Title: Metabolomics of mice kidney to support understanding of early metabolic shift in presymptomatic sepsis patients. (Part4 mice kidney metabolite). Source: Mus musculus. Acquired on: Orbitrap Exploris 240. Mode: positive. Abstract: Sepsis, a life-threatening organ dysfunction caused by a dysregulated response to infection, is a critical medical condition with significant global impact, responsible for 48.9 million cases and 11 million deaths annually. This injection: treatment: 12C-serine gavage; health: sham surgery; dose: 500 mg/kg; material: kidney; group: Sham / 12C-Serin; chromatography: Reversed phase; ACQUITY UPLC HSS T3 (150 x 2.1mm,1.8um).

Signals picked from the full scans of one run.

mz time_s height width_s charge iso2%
747.614 552 1.0e6 11 - -
675.463 552 9.6e5 9 - -
749.506 552 7.4e5 12 - -
710.182 552 7.2e5 3 - -
788.926 552 6.5e5 6 3 -
427.267 552 5.7e5 5 - -
749.560 552 5.5e5 13 - -
308.280 552 5.2e5 9 - -
713.080 552 5.1e5 5 - -
709.635 552 4.4e5 11 - -
676.794 552 4.0e5 3 - -
353.266 552 3.7e5 24 - -
748.141 552 3.5e5 10 - -
676.699 552 3.5e5 6 - -
440.358 552 3.3e5 6 - -
836.565 552 3.3e5 10 - -
747.457 552 3.2e5 8 - -
839.032 552 3.0e5 7 - -
104.963 552 2.9e5 85 - -
88.968 552 2.1e5 83 - -
746.880 553 1.2e6 5 1 50
675.510 553 1.0e6 9 - -
835.391 553 9.3e5 10 - -
835.686 553 7.5e5 10 1 -
746.300 553 6.2e5 7 - -
787.148 553 5.9e5 7 - -
352.306 553 5.5e5 5 - -
837.624 553 5.3e5 5 - -
335.279 553 5.0e5 8 - -
834.752 553 4.4e5 8 - -
945.710 553 4.4e5 3 - -
255.232 553 4.3e5 6 - -
835.862 553 4.1e5 7 - -
712.182 553 4.0e5 7 - -
396.332 553 3.9e5 7 - -
790.540 553 3.5e5 6 - -
744.455 553 3.1e5 9 - -
660.309 553 3.0e5 21 - -
382.837 553 2.4e5 23 - -
685.438 553 2.2e5 5 - -
709.486 554 1.5e6 11 - -
789.148 554 1.3e6 10 - -
273.185 554 1.2e6 4 - -
749.401 554 9.8e5 6 - -
675.606 554 9.4e5 8 1 -
887.727 554 9.0e5 3 - -
835.334 554 6.3e5 16 - -
710.636 554 6.0e5 4 - -
886.730 554 5.9e5 13 - -
945.110 554 5.8e5 7 - -
837.327 554 5.3e5 7 - -
747.929 554 5.1e5 16 - -
750.454 554 5.0e5 4 - -
790.425 554 5.0e5 10 3 -
711.981 554 4.9e5 9 - -
676.748 554 4.5e5 9 - -
742.930 554 3.5e5 7 - -
709.085 554 1.5e6 5 - -
834.039 554 1.4e6 5 - -
833.982 554 1.2e6 8 - -
834.569 554 1.2e6 10 1 -
835.805 554 1.1e6 4 1 -
835.451 554 9.9e5 4 - -
886.667 554 7.2e5 6 - -
711.582 554 6.4e5 7 - -
676.555 554 5.5e5 10 - -
710.236 554 5.4e5 10 - -
708.483 554 5.3e5 7 - -
712.331 554 4.1e5 8 - -
790.313 554 4.0e5 9 - -
744.034 554 3.7e5 9 - -
713.030 554 3.3e5 7 - -
746.352 555 1.7e6 9 - -
834.511 555 1.7e6 7 1 -
886.229 555 1.5e6 9 - -
886.541 555 1.3e6 7 - -
394.280 555 1.2e6 6 - -
945.376 555 1.2e6 11 - -
834.627 555 1.1e6 5 1 -
675.653 555 1.1e6 8 - -
675.415 555 1.0e6 10 3 -
946.644 555 8.6e5 5 - -
749.663 555 8.3e5 7 - -
945.244 555 8.3e5 9 - -
745.668 555 7.8e5 6 - -
833.215 555 7.5e5 8 - -
711.533 555 7.0e5 6 - -
887.789 555 6.8e5 14 - -
946.577 555 5.9e5 7 - -
790.702 555 5.8e5 11 2 -
791.312 555 5.6e5 6 - -
678.173 555 5.5e5 4 - -
793.479 555 4.9e5 4 - -
837.213 555 4.7e5 5 - -
793.697 555 4.6e5 5 - -
946.907 555 4.6e5 11 - -
751.821 555 4.5e5 5 - -
945.645 555 4.4e5 13 - -
746.193 555 3.7e5 5 - -
745.402 555 3.2e5 5 - -
749.719 555 3.2e5 6 - -
836.980 555 2.9e5 7 - -
675.701 556 1.8e6 5 - -
359.243 556 1.8e6 5 1 -
747.773 556 1.3e6 4 - -
487.231 556 1.2e6 4 - -
465.249 556 9.7e5 4 - -
790.923 556 9.1e5 6 - -
887.604 556 8.5e5 4 - -
790.979 556 8.0e5 8 - -
790.866 556 7.8e5 7 3 -
749.295 556 7.8e5 10 - -
711.880 556 7.6e5 7 - -
363.311 556 7.2e5 3 - -
946.708 556 6.9e5 7 - -
945.176 556 6.6e5 11 3 -
837.566 556 6.5e5 5 - -
709.034 556 6.0e5 10 - -
710.535 556 5.5e5 9 - -
887.853 556 5.2e5 12 1 -
792.199 556 4.3e5 7 - -
415.209 556 3.6e5 5 - -
790.591 556 3.5e5 7 - -
385.293 556 3.3e5 3 - -
271.227 556 2.8e5 3 - -
885.351 556 2.5e5 8 - -
886.292 556 1.6e6 12 - -
746.827 556 1.6e6 9 1 26
747.720 556 1.3e6 6 - -
788.316 556 1.3e6 9 1 -
886.166 556 1.2e6 8 - -
292.248 556 1.2e6 3 - -
886.102 556 1.1e6 5 2 -
887.666 556 1.0e6 6 - -
710.334 556 9.9e5 11 - -
787.704 556 9.9e5 12 - -
746.985 556 8.6e5 13 - -
749.453 556 8.5e5 9 - -
788.426 556 7.7e5 8 1 -
789.482 556 7.6e5 7 1 -
790.258 556 6.9e5 5 2 -
747.983 556 6.7e5 7 - -
886.041 556 5.8e5 3 - -
203.086 556 5.5e5 13 - -
95.085 556 5.5e5 3 - -
786.923 556 5.4e5 9 - -
837.683 556 5.4e5 8 - -
946.775 556 5.2e5 9 - -
837.448 556 5.1e5 16 - -
889.723 556 4.6e5 6 - -
792.144 556 4.5e5 14 - -
889.974 556 4.5e5 4 - -
889.101 556 4.1e5 4 - -
109.101 556 4.1e5 5 - -
748.089 556 3.8e5 10 - -
323.200 556 3.6e5 3 - -
708.333 556 3.4e5 12 - -
837.269 556 3.1e5 4 - -
788.261 557 1.5e6 8 - -
945.443 557 1.4e6 9 - -
789.203 557 1.4e6 12 - -
945.309 557 1.1e6 10 - -
710.484 557 9.3e5 8 - -
709.586 557 8.3e5 12 1 -
749.348 557 7.9e5 11 - -
792.421 557 7.3e5 3 - -
789.037 557 7.1e5 8 3 -
834.686 557 7.0e5 7 - -
791.033 557 6.7e5 14 - -
750.506 557 6.4e5 7 - -
787.096 557 5.9e5 10 - -
788.370 557 5.9e5 11 - -
888.040 557 4.8e5 14 - -
837.036 557 4.8e5 7 - -
837.153 557 4.6e5 6 - -
837.740 557 4.0e5 6 - -
310.238 557 3.9e5 3 - -
749.192 557 3.5e5 7 - -
268.227 558 8.7e5 4 - -
191.179 558 7.8e5 4 - -
748.771 558 6.5e5 3 - -
749.243 558 6.0e5 4 - -
790.810 558 5.5e5 6 3 -
742.717 558 4.6e5 11 - -
233.190 558 3.4e5 3 - -
792.311 558 3.2e5 3 - -
835.099 558 3.1e5 5 - -
945.576 558 6.4e5 11 - -
837.504 558 5.1e5 7 - -
948.969 558 3.8e5 7 - -
746.933 559 7.4e5 11 - -
711.484 559 6.6e5 12 - -
373.306 559 5.5e5 3 - -
749.612 559 5.5e5 4 - -
887.540 559 5.4e5 12 - -
531.258 560 7.3e5 3 - -
429.319 560 5.5e5 4 - -
637.469 560 2.5e5 16 - -
708.388 561 3.6e5 5 - -
749.034 561 2.7e5 5 - -
709.686 562 2.6e5 5 - -
542.325 563 3.0e5 3 - -
199.180 563 2.0e5 24 - -
355.285 563 1.8e5 5 - -
247.227 564 5.1e5 5 - -
548.347 564 1.7e6 3 1 -
390.358 564 6.2e5 11 - -
615.456 564 2.7e5 18 - -
271.227 564 2.4e5 9 - -
546.284 564 2.1e5 3 - -
387.274 565 4.6e5 9 - -
361.322 565 3.8e5 10 - -
267.268 565 3.7e5 12 - -
402.339 565 3.4e5 9 - -
407.294 565 2.8e5 9 - -
253.216 565 2.0e5 9 - -
405.285 565 7.1e5 5 - -
271.190 565 3.6e5 4 - -
344.226 565 3.2e5 9 - -
739.607 566 1.0e6 8 1 -
719.444 566 2.7e5 7 2 -
293.173 566 2.3e5 3 - -
413.251 566 1.8e5 3 - -
615.957 567 2.0e5 17 - -
371.327 568 1.3e6 4 1 -
675.921 568 5.2e5 5 2 -
697.433 568 3.8e5 7 2 -
398.275 568 5.1e5 11 - -
592.373 569 1.5e6 3 1 -
653.406 569 8.3e5 7 2 -
399.270 569 1.7e5 7 - -
631.393 569 1.2e6 5 2 -
609.380 571 1.3e6 7 2 -
556.442 571 1.7e6 4 1 -
587.367 571 1.6e6 7 2 -
636.399 571 1.2e6 4 1 -
258.243 571 9.3e5 6 1 -
660.489 571 2.6e5 4 - -
616.462 572 3.7e5 5 - -
395.277 572 2.2e5 3 - -
746.615 572 1.8e5 3 - -
107.070 573 1.3e6 5 - -
572.437 573 4.6e5 4 - -
361.222 573 1.9e5 4 - -
425.215 573 1.1e6 3 1 -
329.160 573 7.8e5 4 - -
528.411 573 7.0e5 4 1 -
269.209 573 4.4e5 4 - -
264.253 573 2.8e5 4 - -
280.225 573 2.5e5 5 - -
680.426 574 8.3e5 4 1 -
484.385 574 8.1e5 4 1 -
600.468 574 7.2e5 4 1 -
335.279 575 1.2e6 3 1 -
396.332 575 1.2e6 4 1 -
352.306 575 1.2e6 3 1 -
440.358 575 1.1e6 4 1 -
308.280 575 9.0e5 4 - -
494.324 575 4.5e5 5 - -
313.235 575 1.9e5 3 - -
284.331 575 7.2e5 6 1 -
433.275 575 4.1e5 9 - -
379.305 575 2.2e5 3 - -
477.301 576 1.4e6 9 2 -
724.452 576 4.4e5 4 1 -
936.569 576 4.3e5 8 1 -
644.495 576 2.4e5 3 - -
330.337 577 6.5e5 4 - -
285.206 577 1.4e6 4 1 -
455.288 577 9.4e5 10 2 -
892.542 577 7.6e5 9 1 22
341.172 577 3.1e5 3 - -
250.178 577 2.5e5 16 - -
433.776 578 2.3e5 10 - -
241.216 578 1.8e5 11 - -
768.478 578 1.7e5 3 - -
848.516 579 1.0e6 9 1 18
375.290 579 3.4e5 5 2 -
320.243 579 1.9e5 5 - -
804.490 579 1.2e6 10 1 16
422.311 579 1.1e6 5 1 -
395.277 579 3.0e5 3 - -
452.280 579 1.8e5 9 - -
405.285 580 7.7e5 5 1 -
387.274 580 2.0e5 5 - -
217.143 581 1.8e6 4 1 -
760.464 581 1.5e6 9 1 13
185.117 581 9.6e5 5 - -
231.159 581 7.8e5 4 - -
397.305 581 3.3e5 3 - -
325.178 581 3.1e5 7 - -
139.112 581 2.0e5 5 - -
593.944 581 1.7e5 21 - -
203.128 581 1.7e6 4 1 -
716.437 581 1.2e6 9 1 14
227.164 581 1.8e5 10 - -
199.133 581 1.8e5 6 - -
672.411 582 1.1e6 9 1 13
301.216 582 2.1e5 3 - -
557.414 583 1.8e5 9 - -
628.385 583 7.7e5 9 1 -
584.359 584 6.2e5 9 1 -
318.264 584 5.1e5 7 - -
177.112 584 2.0e5 3 - -
372.347 585 4.4e5 3 - -
540.332 585 3.9e5 9 - -
496.306 585 2.9e5 9 - -
593.443 585 2.4e5 18 - -
394.329 585 2.4e5 4 - -
444.362 585 4.9e5 4 - -
449.318 585 2.1e5 3 - -
343.296 587 1.9e5 9 - -
267.194 588 1.9e5 5 - -
406.121 589 2.4e5 4 - -
383.141 591 2.7e5 3 - -
214.217 592 2.8e5 4 - -
343.332 594 6.7e5 4 1 -
311.219 594 1.8e5 5 - -
227.201 596 2.9e5 6 - -
412.379 597 2.7e5 4 - -
571.429 597 2.4e5 18 - -
285.242 598 3.3e5 7 - -
329.211 598 2.2e5 4 - -
570.422 598 2.0e5 3 - -
590.322 598 6.2e5 4 1 -
463.131 599 1.8e6 4 1 27
371.101 599 5.2e5 5 1 21
480.157 599 4.9e5 4 1 -
297.082 599 4.3e5 5 - -
223.064 599 3.2e5 4 - -
167.055 599 2.5e5 4 - -
445.120 600 4.1e5 5 1 -
549.416 600 1.9e5 22 - -
566.322 602 5.9e5 4 1 -
542.322 602 7.6e5 4 1 -
332.251 602 1.8e5 22 - -
272.258 603 1.2e6 4 1 -
502.293 603 4.2e5 5 - -
353.230 603 3.8e5 9 - -
294.240 603 3.4e5 5 - -
367.251 603 1.8e5 3 - -
360.363 608 2.1e5 4 - -
228.232 610 1.0e6 4 1 -
313.274 611 4.4e5 12 1 -
299.258 612 7.1e5 11 1 -
586.453 613 1.8e5 3 - -
87.083 613 5.4e5 9 - -
542.427 614 1.7e5 4 - -
498.400 615 2.2e5 5 - -
261.242 615 6.1e5 4 1 -
568.340 616 5.8e5 5 1 -
454.374 616 2.6e5 4 - -
326.269 616 2.5e5 9 - -
678.479 616 1.9e5 9 1 -
363.172 617 7.0e5 5 1 -
385.154 617 4.3e5 5 - -
410.348 617 2.6e5 4 - -
527.403 617 1.8e5 18 - -
305.269 617 3.1e5 4 - -
394.214 617 1.7e5 3 - -
194.115 618 4.8e5 8 - -
283.263 618 3.9e5 120 1 -
634.453 618 2.2e5 9 1 -
325.235 619 2.7e5 5 - -
590.427 619 2.3e5 9 1 -
370.295 621 5.1e5 8 1 -
544.340 621 3.5e5 5 1 -
502.374 621 2.2e5 10 1 -
546.400 621 2.1e5 9 - -
458.348 622 1.9e5 10 - -
414.322 623 2.8e5 9 1 -
520.340 624 5.5e5 5 1 -
570.356 624 4.7e5 5 1 -
364.342 626 3.8e5 5 1 -
471.237 626 3.0e5 5 - -
444.299 626 2.6e5 5 - -
449.254 626 1.9e5 4 - -
87.077 627 2.6e5 60 - -
371.101 629 6.9e5 5 1 20
228.232 631 4.1e5 5 - -
87.084 631 2.5e5 23 - -
732.547 631 2.1e5 10 1 -
314.269 633 1.8e5 5 - -
408.368 634 5.3e5 5 1 -
493.281 634 1.9e5 4 - -
645.499 634 1.7e5 5 - -
488.325 635 5.6e5 5 1 -
515.263 635 2.4e5 5 - -
600.468 635 5.7e5 6 - -
250.086 636 2.7e5 5 - -
379.238 637 3.9e5 5 1 -
496.340 637 2.9e5 5 1 -
546.356 637 8.5e5 5 1 -
512.416 637 5.9e5 6 - -
194.115 639 7.5e5 6 - -
173.117 639 2.7e5 6 - -
188.128 639 2.3e5 7 - -
303.253 639 1.6e6 5 1 -
285.242 639 1.5e6 5 1 -
172.133 639 8.9e5 6 1 -
